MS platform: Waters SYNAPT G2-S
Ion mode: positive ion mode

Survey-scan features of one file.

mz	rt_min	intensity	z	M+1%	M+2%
126.0662	5.44	6.9e3	-	-	-
619.2825	5.44	6.6e3	1	33	-
155.9741	5.44	5.2e3	-	-	-
796.5222	5.44	4.9e3	-	-	-
203.1499	5.44	4.4e3	-	-	-
627.2888	5.44	4.4e3	-	-	-
844.5205	5.44	3.7e3	-	-	-
688.3423	5.44	3.7e3	-	-	-
532.2777	5.44	3.7e3	-	-	-
555.1690	5.44	3.4e3	-	-	-
602.2667	5.44	3.0e3	-	-	-
762.2159	5.44	2.6e3	-	-	-
524.2982	5.44	2.3e3	-	-	-
787.5982	5.44	1.7e3	-	-	-
817.6627	5.44	1.3e3	-	-	-
522.5957	5.44	8.9e2	-	-	-
464.2736	5.50	3.9e3	-	-	-
258.1702	5.50	3.8e3	-	-	-
644.3737	5.50	3.7e3	-	-	-
664.3436	5.50	3.5e3	-	-	-
221.0589	5.50	3.4e3	-	-	-
544.2642	5.50	3.3e3	-	-	-
836.2338	5.50	2.5e3	-	-	-
393.1570	5.50	2.3e3	-	-	-
843.6780	5.50	2.0e3	-	-	-
209.1724	5.50	2.0e3	-	-	-
409.2793	5.50	1.6e3	-	-	-
652.2623	5.50	1.5e3	-	-	-
158.1284	5.50	9.2e2	-	-	-
123.0916	5.50	6.9e2	-	-	-
677.2426	5.57	7.0e3	-	-	-
645.2960	5.57	4.7e3	-	-	-
287.2365	5.57	4.6e3	-	-	-
681.2384	5.57	4.3e3	-	-	-
547.3284	5.57	4.3e3	-	-	-
363.2874	5.57	4.2e3	-	-	-
421.2703	5.57	3.7e3	-	-	-
317.0622	5.57	3.4e3	-	-	-
155.0103	5.57	3.3e3	-	-	-
335.0729	5.57	2.9e3	-	-	-
258.2786	5.57	2.9e3	-	-	-
318.2254	5.57	2.5e3	-	-	-
429.3211	5.57	2.0e3	-	-	-
642.3557	5.57	1.6e3	-	-	-
665.2651	5.57	1.4e3	-	-	-
595.2928	5.57	8.8e2	-	-	-
637.2682	5.65	5.1e3	-	-	-
697.2118	5.65	4.9e3	-	-	-
314.0904	5.65	2.7e3	-	-	-
640.3414	5.65	1.2e3	-	-	-
203.1793	5.65	1.2e3	-	-	-
402.2845	5.65	7.9e2	-	-	-
668.6140	5.65	7.1e2	-	-	-
173.0920	5.71	6.5e3	-	-	-
616.3435	5.71	5.6e3	1	24	-
298.1756	5.71	3.6e3	-	-	-
172.0582	5.71	1.8e3	-	-	-
601.2747	5.71	1.8e3	-	-	-
393.2394	5.71	1.6e3	-	-	-
599.4997	5.71	1.4e3	-	-	-
319.2390	5.71	1.3e3	-	-	-
439.2887	5.71	1.1e3	-	-	-
132.0654	5.71	9.8e2	-	-	-
221.1398	5.71	9.8e2	-	-	-
174.0760	5.71	9.2e2	-	-	-
139.1229	5.71	8.8e2	-	-	-
388.3921	5.71	8.1e2	-	-	-
369.3818	5.71	7.9e2	-	-	-
197.1287	5.71	7.4e2	-	-	-
277.1914	5.71	6.6e2	-	-	-
249.1340	5.79	6.1e3	-	-	-
361.3648	5.79	3.1e3	-	-	-
579.2886	5.79	2.9e3	-	-	-
374.2524	5.79	2.9e3	-	-	-
414.1516	5.79	2.4e3	-	-	-
561.2789	5.79	2.1e3	-	-	-
633.3549	5.79	1.8e3	-	-	-
406.3774	5.79	1.7e3	-	-	-
181.1698	5.79	1.5e3	-	-	-
346.3092	5.79	1.4e3	-	-	-
263.1388	5.79	1.3e3	-	-	-
111.0918	5.79	1.2e3	-	-	-
402.3570	5.79	1.0e3	-	-	-
293.2223	5.79	9.8e2	-	-	-
250.1912	5.79	9.5e2	-	-	-
166.0862	5.79	8.6e2	-	-	-
652.4057	5.79	7.8e2	-	-	-
207.1129	5.85	6.1e3	1	14	-
284.3305	5.85	5.6e3	-	-	-
722.5063	5.85	4.2e3	1	22	-
337.2725	5.85	3.5e3	-	-	-
125.1073	5.85	3.2e3	-	-	-
304.1743	5.85	2.0e3	-	-	-
323.1959	5.85	2.0e3	-	-	-
649.2107	5.85	1.6e3	-	-	-
224.1279	5.85	1.5e3	-	-	-
306.3066	5.85	1.2e3	-	-	-
659.4062	5.85	1.0e3	-	-	-
170.1653	5.85	9.6e2	-	-	-
162.1124	5.85	9.5e2	-	-	-
170.1290	5.85	7.9e2	-	-	-
572.4366	5.85	7.6e2	-	-	-
149.0235	5.85	7.4e2	-	-	-
195.1857	5.85	7.1e2	-	-	-
595.2822	5.93	6.4e3	-	-	-
335.0667	5.93	5.1e3	-	-	-
373.2722	5.93	4.4e3	1	31	-
271.0742	5.93	3.9e3	-	-	-
295.0738	5.93	3.7e3	-	-	-
166.0318	5.93	3.5e3	-	-	-
633.2378	5.93	2.9e3	-	-	-
225.0688	5.93	2.3e3	-	-	-
486.5042	5.93	1.5e3	-	-	-
181.0972	5.93	1.2e3	-	-	-
140.0165	5.93	1.2e3	-	-	-
368.4242	5.93	1.2e3	-	-	-
608.3811	5.93	8.8e2	-	-	-
837.2299	5.93	8.6e2	-	-	-
283.1745	5.93	7.5e2	-	-	-
286.3105	5.93	7.3e2	-	-	-
290.2055	5.93	6.9e2	-	-	-
484.3819	5.93	5.9e2	-	-	-
102.0914	5.99	4.0e3	-	-	-
472.2188	5.99	2.5e3	-	-	-
174.1488	5.99	2.3e3	-	-	-
551.3034	5.99	1.6e3	-	-	-
516.2437	5.99	1.3e3	-	-	-
453.2063	5.99	1.3e3	-	-	-
779.1476	5.99	1.1e3	-	-	-
280.1904	5.99	7.4e2	-	-	-
164.0565	6.05	6.6e3	-	-	-
384.1697	6.05	4.2e3	-	-	-
466.1490	6.05	2.2e3	-	-	-
554.2002	6.05	1.7e3	-	-	-
112.8959	6.05	1.3e3	-	-	-
273.1656	6.05	1.1e3	-	-	-
277.1046	6.05	9.8e2	-	-	-
673.3368	6.05	8.6e2	-	-	-
221.1381	6.05	8.2e2	-	-	-
340.1409	6.05	7.4e2	-	-	-
190.1429	6.05	5.9e2	-	-	-
155.0815	6.13	6.4e3	-	-	-
404.1596	6.13	4.9e3	-	-	-
118.0864	6.13	4.1e3	-	-	-
266.1375	6.13	4.0e3	-	-	-
230.2476	6.13	4.0e3	-	-	-
422.1238	6.13	3.8e3	-	-	-
309.2170	6.13	2.8e3	-	-	-
365.1564	6.13	1.8e3	-	-	-
243.1331	6.13	1.7e3	-	-	-
217.1042	6.13	1.6e3	-	-	-
182.1902	6.13	1.4e3	-	-	-
124.0242	6.13	9.4e2	-	-	-
164.1270	6.13	6.4e2	-	-	-
385.2723	6.19	5.5e3	1	25	-
363.2865	6.19	3.2e3	-	-	-
169.0971	6.19	2.5e3	-	-	-
358.1682	6.19	2.5e3	-	-	-
129.0546	6.19	1.4e3	-	-	-
203.1794	6.19	1.3e3	-	-	-
151.0871	6.19	1.2e3	-	-	-
551.6326	6.19	1.0e3	-	-	-
836.2446	6.19	9.7e2	-	-	-
127.1234	6.19	7.9e2	-	-	-
505.3089	6.19	7.5e2	-	-	-
300.1808	6.19	6.6e2	-	-	-
528.2701	6.27	7.4e3	-	-	-
584.2359	6.27	6.1e3	-	-	-
592.2597	6.27	5.3e3	-	-	-
564.2686	6.27	5.1e3	-	-	-
106.0499	6.27	4.9e3	-	-	-
152.0570	6.27	4.5e3	-	-	-
568.2614	6.27	4.4e3	1	38	-
441.2388	6.27	3.1e3	-	-	-
211.1451	6.27	1.5e3	-	-	-
146.1179	6.27	8.4e2	-	-	-
637.3867	6.27	7.5e2	-	-	-
153.0410	6.33	4.2e3	-	-	-
544.2648	6.33	4.1e3	-	-	-
269.2261	6.33	4.1e3	-	-	-
681.2357	6.33	3.3e3	1	31	-
750.5604	6.33	2.9e3	-	-	-
421.2693	6.33	2.7e3	-	-	-
137.1100	6.33	2.7e3	-	-	-
524.2981	6.33	2.6e3	-	-	-
137.1931	6.33	2.4e3	-	-	-
581.1282	6.33	2.3e3	-	-	-
137.2732	6.33	2.3e3	-	-	-
135.0666	6.33	2.3e3	-	-	-
629.3073	6.33	2.2e3	-	-	-
137.3419	6.33	2.2e3	-	-	-
137.3084	6.33	2.1e3	-	-	-
137.1507	6.33	2.0e3	-	-	-
665.2637	6.33	1.5e3	-	-	-
137.2611	6.33	1.3e3	-	-	-
705.1296	6.33	6.9e2	-	-	-
661.2668	6.42	6.4e3	1	25	-
843.1942	6.42	5.7e3	-	-	-
498.2810	6.42	5.4e3	-	-	-
585.2794	6.42	5.1e3	-	-	-
637.2731	6.42	3.7e3	-	-	-
235.0136	6.42	3.7e3	-	-	-
645.2974	6.42	3.5e3	-	-	-
327.1405	6.42	3.4e3	-	-	-
635.1323	6.42	2.7e3	-	-	-
287.2364	6.42	2.4e3	-	-	-
677.2419	6.42	2.0e3	-	-	-
304.0440	6.42	2.0e3	-	-	-
317.0625	6.42	1.9e3	-	-	-
335.0720	6.42	1.5e3	-	-	-
137.3310	6.42	1.5e3	-	-	-
322.0545	6.42	1.3e3	-	-	-
520.2603	6.42	1.3e3	-	-	-
311.0443	6.42	1.1e3	-	-	-
248.1023	6.42	1.1e3	-	-	-
635.0583	6.48	4.1e3	-	-	-
244.1542	6.48	4.0e3	-	-	-
313.0514	6.48	3.6e3	-	-	-
225.1598	6.48	3.5e3	-	-	-
633.2382	6.48	3.4e3	-	-	-
585.2816	6.48	3.3e3	-	-	-
337.2725	6.48	2.8e3	-	-	-
180.1495	6.48	1.6e3	-	-	-
367.0551	6.48	1.5e3	-	-	-
331.0237	6.48	1.0e3	-	-	-
219.0359	6.48	9.7e2	-	-	-
204.1524	6.48	5.6e2	-	-	-
328.1753	6.53	2.8e3	-	-	-
290.1950	6.53	2.7e3	-	-	-
599.2652	6.53	1.6e3	-	-	-
429.3170	6.53	6.0e2	-	-	-
288.1799	6.62	6.8e3	-	-	-
301.1171	6.62	3.7e3	-	-	-
398.1749	6.62	3.7e3	-	-	-
354.1840	6.62	3.6e3	-	-	-
721.5017	6.62	3.0e3	1	46	-
555.2413	6.62	3.0e3	-	-	-
550.6276	6.62	2.3e3	-	-	-
578.3339	6.62	1.8e3	-	-	-
255.1125	6.62	1.7e3	-	-	-
446.2588	6.62	1.6e3	-	-	-
687.3167	6.62	1.5e3	-	-	-
316.2123	6.62	1.4e3	-	-	-
622.3591	6.62	1.3e3	-	-	-
224.1272	6.62	1.1e3	-	-	-
731.3452	6.62	8.6e2	-	-	-
177.1119	6.62	7.5e2	-	-	-
807.5676	6.62	6.0e2	-	-	-
467.1870	6.68	7.3e3	-	-	-
386.1452	6.68	6.6e3	-	-	-
511.2126	6.68	5.7e3	-	-	-
678.4158	6.68	3.1e3	-	-	-
229.1547	6.68	2.8e3	-	-	-
456.3295	6.68	1.9e3	-	-	-
209.1534	6.68	1.8e3	-	-	-
476.3049	6.68	7.4e2	-	-	-
527.2439	6.68	7.1e2	-	-	-
542.2590	6.68	6.0e2	-	-	-
694.1473	6.76	7.0e3	-	-	-
520.2681	6.76	6.3e3	1	35	-
241.9980	6.76	6.1e3	-	-	-
210.0500	6.76	5.5e3	-	-	-
363.1610	6.76	5.4e3	-	-	-
204.0327	6.76	5.3e3	-	-	-
264.0541	6.76	5.0e3	-	-	-
149.0598	6.76	3.8e3	-	-	-
126.0242	6.76	3.4e3	-	-	-
230.0956	6.76	3.3e3	-	-	-
131.0494	6.76	2.9e3	-	-	-
323.1061	6.76	2.2e3	-	-	-
162.0411	6.76	1.7e3	-	-	-
127.0323	6.76	1.2e3	-	-	-
279.1157	6.76	1.1e3	-	-	-
664.4488	6.76	9.5e2	-	-	-
717.3699	6.76	7.4e2	-	-	-
256.0974	6.82	6.8e3	-	-	-
141.0659	6.82	6.6e3	-	-	-
319.1358	6.82	6.3e3	-	-	-
321.1316	6.82	1.7e3	-	-	-
758.5562	6.82	9.8e2	-	-	-
536.1577	6.82	6.2e2	-	-	-
281.0085	6.90	6.8e3	-	-	-
265.0344	6.90	6.1e3	-	-	-
117.0574	6.90	4.9e3	-	-	-
130.0653	6.90	3.8e3	-	-	-
243.0437	6.90	3.1e3	-	-	-
633.2532	6.90	2.5e3	-	-	-
249.0597	6.90	2.4e3	-	-	-
785.3940	6.90	1.9e3	-	-	-
205.0971	6.90	1.2e3	-	-	-
157.0760	6.90	9.7e2	-	-	-
461.2850	6.90	7.9e2	-	-	-
112.1121	6.96	2.9e3	-	-	-
267.0425	6.96	2.0e3	-	-	-
102.0551	6.96	1.7e3	-	-	-
268.0495	6.96	1.1e3	-	-	-
546.3297	6.96	9.3e2	-	-	-
561.2699	7.02	6.3e3	1	34	-
282.0501	7.02	2.1e3	-	-	-
453.2096	7.02	1.7e3	1	39	-
515.5367	7.02	1.0e3	-	-	-
317.0921	7.10	6.6e3	-	-	-
332.2059	7.10	6.3e3	-	-	-
317.0717	7.10	5.8e3	-	-	-
322.1200	7.10	5.5e3	-	-	-
534.2939	7.10	5.4e3	-	-	-
436.1287	7.10	5.1e3	-	-	-
230.9500	7.10	4.7e3	-	-	-
199.1076	7.10	4.7e3	-	-	-
275.1103	7.10	3.8e3	-	-	-
177.0001	7.10	3.5e3	-	-	-
381.2500	7.10	3.3e3	-	-	-
214.0924	7.10	3.1e3	-	-	-
239.1136	7.10	3.0e3	-	-	-
323.1248	7.10	2.7e3	-	-	-
219.0585	7.10	2.5e3	-	-	-
174.1239	7.10	2.3e3	-	-	-
301.0974	7.10	2.2e3	-	-	-
395.1678	7.10	1.8e3	-	-	-
558.2922	7.10	1.8e3	-	-	-
497.2323	7.10	1.6e3	-	-	-
376.1446	7.10	1.5e3	-	-	-
701.4044	7.10	1.5e3	-	-	-
401.2851	7.10	1.2e3	-	-	-
549.3372	7.10	1.2e3	-	-	-
223.0536	7.10	1.2e3	-	-	-
796.5219	7.10	9.9e2	-	-	-
211.1440	7.10	8.5e2	-	-	-
638.1978	7.10	8.4e2	-	-	-
203.1501	7.16	5.3e3	-	-	-
374.1472	7.16	4.9e3	-	-	-
144.0656	7.16	4.7e3	-	-	-
381.1767	7.16	4.1e3	-	-	-
228.1706	7.16	3.8e3	-	-	-
186.0759	7.16	3.4e3	-	-	-
308.2175	7.16	3.1e3	-	-	-
126.0549	7.16	3.0e3	-	-	-
237.1343	7.16	2.9e3	-	-	-
322.2122	7.16	2.7e3	-	-	-
585.2847	7.16	2.5e3	1	33	-
129.1389	7.16	2.4e3	-	-	-
116.0705	7.16	2.4e3	-	-	-
497.3415	7.16	2.1e3	-	-	-
298.1865	7.16	2.0e3	-	-	-
168.0660	7.16	1.9e3	-	-	-
190.1434	7.16	1.8e3	-	-	-
187.1075	7.16	1.7e3	-	-	-
219.1229	7.16	1.6e3	-	-	-
522.3513	7.16	1.6e3	-	-	-
252.1707	7.16	1.6e3	-	-	-
213.1225	7.16	1.5e3	-	-	-
309.2172	7.16	1.5e3	-	-	-
171.1489	7.16	1.4e3	-	-	-
409.2808	7.16	1.3e3	-	-	-
170.0491	7.16	1.2e3	-	-	-
286.1340	7.16	1.2e3	-	-	-
534.2373	7.16	1.0e3	-	-	-
194.1172	7.16	1.0e3	-	-	-
204.1127	7.16	8.8e2	-	-	-
536.1689	7.16	8.4e2	-	-	-
505.3162	7.16	7.2e2	-	-	-
807.5724	7.16	5.7e2	-	-	-
155.0816	7.25	6.8e3	-	-	-
134.1178	7.25	4.9e3	-	-	-
301.2156	7.25	4.6e3	-	-	-
593.3311	7.25	3.4e3	-	-	-
189.1339	7.25	2.8e3	-	-	-
162.1124	7.25	2.6e3	-	-	-
663.4521	7.25	2.5e3	-	-	-
178.1437	7.25	2.4e3	-	-	-
520.3357	7.25	2.3e3	-	-	-
409.1821	7.25	2.0e3	-	-	-
524.3676	7.25	1.8e3	-	-	-
183.0773	7.25	1.5e3	-	-	-
758.5692	7.25	1.5e3	-	-	-
112.8958	7.25	1.3e3	-	-	-
209.0907	7.25	1.2e3	-	-	-
629.3100	7.25	9.2e2	-	-	-
593.3646	7.25	8.9e2	-	-	-
297.1778	7.31	6.4e3	-	-	-
461.2533	7.31	3.4e3	-	-	-
154.0842	7.31	1.9e3	-	-	-
530.2988	7.31	1.6e3	-	-	-
541.2619	7.31	1.4e3	-	-	-
252.0521	7.31	1.4e3	-	-	-
156.1497	7.31	1.3e3	-	-	-
486.3145	7.31	1.3e3	-	-	-
176.0658	7.31	1.2e3	-	-	-
120.1015	7.31	8.7e2	-	-	-
551.6318	7.31	7.7e2	-	-	-
198.1602	7.39	3.2e3	-	-	-
148.1337	7.39	1.6e3	-	-	-
348.2359	7.39	1.2e3	-	-	-
235.1650	7.45	7.4e3	-	-	-
200.0771	7.45	4.1e3	-	-	-
114.0507	7.45	2.8e3	-	-	-
159.0651	7.45	2.6e3	-	-	-
213.1577	7.45	2.5e3	-	-	-
176.0917	7.45	2.3e3	-	-	-
200.1280	7.51	1.5e3	-	-	-
